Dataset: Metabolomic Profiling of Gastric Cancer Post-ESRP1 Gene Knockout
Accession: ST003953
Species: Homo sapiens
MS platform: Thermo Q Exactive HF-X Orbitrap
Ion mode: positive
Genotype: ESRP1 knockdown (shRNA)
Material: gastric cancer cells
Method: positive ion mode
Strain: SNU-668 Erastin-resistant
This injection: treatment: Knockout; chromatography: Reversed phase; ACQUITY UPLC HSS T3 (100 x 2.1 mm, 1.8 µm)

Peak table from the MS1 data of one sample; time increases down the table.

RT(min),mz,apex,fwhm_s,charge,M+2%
7.19,103.1343,1.0e6,12,-,-
7.19,591.5808,1.0e6,6,-,-
7.19,480.3110,9.5e5,10,-,-
7.19,441.2986,8.5e5,18,-,-
7.20,84.0841,1.4e6,15,-,-
7.20,88.1155,1.0e6,3,-,-
7.20,225.1455,7.7e5,7,-,-
7.21,240.2275,1.5e6,25,-,-
7.21,281.1643,1.2e6,20,-,-
7.21,329.1925,8.0e5,13,-,-
7.22,104.1347,1.0e6,23,-,-
7.22,479.3092,3.7e6,55,-,-
7.22,685.2021,8.7e5,21,-,-
7.23,96.9221,1.3e7,2,-,-
7.23,253.2400,2.5e6,26,-,-
7.23,393.2087,1.7e6,50,-,-
7.23,282.3651,1.3e6,8,-,-
7.23,766.5356,1.3e6,5,1,-
7.23,88.1277,1.2e6,21,-,-
7.23,255.2370,1.0e6,21,-,-
7.23,280.1620,7.9e5,15,-,-
7.24,643.5040,1.8e6,6,-,-
7.24,140.9034,8.5e5,8,-,-
7.25,627.5310,2.6e6,8,1,-
7.25,536.1641,1.5e6,12,-,-
7.25,622.5752,1.2e6,6,-,-
7.25,786.4815,1.1e6,5,-,-
7.25,449.5362,1.1e6,3,-,-
7.25,788.5174,1.0e6,3,-,-
7.25,419.2938,9.5e5,5,-,-
7.26,377.1927,1.1e7,52,-,-
7.26,421.2664,4.7e6,48,-,-
7.26,359.2031,3.0e6,50,-,-
7.26,748.5264,2.7e6,3,1,-
7.26,266.2433,1.2e6,22,-,-
7.26,449.1909,9.0e5,3,-,-
7.26,255.2505,9.0e5,12,-,-
7.26,142.1225,1.2e7,36,-,-
7.26,331.2083,1.5e6,42,-,-
7.26,611.1836,1.1e6,26,1,-
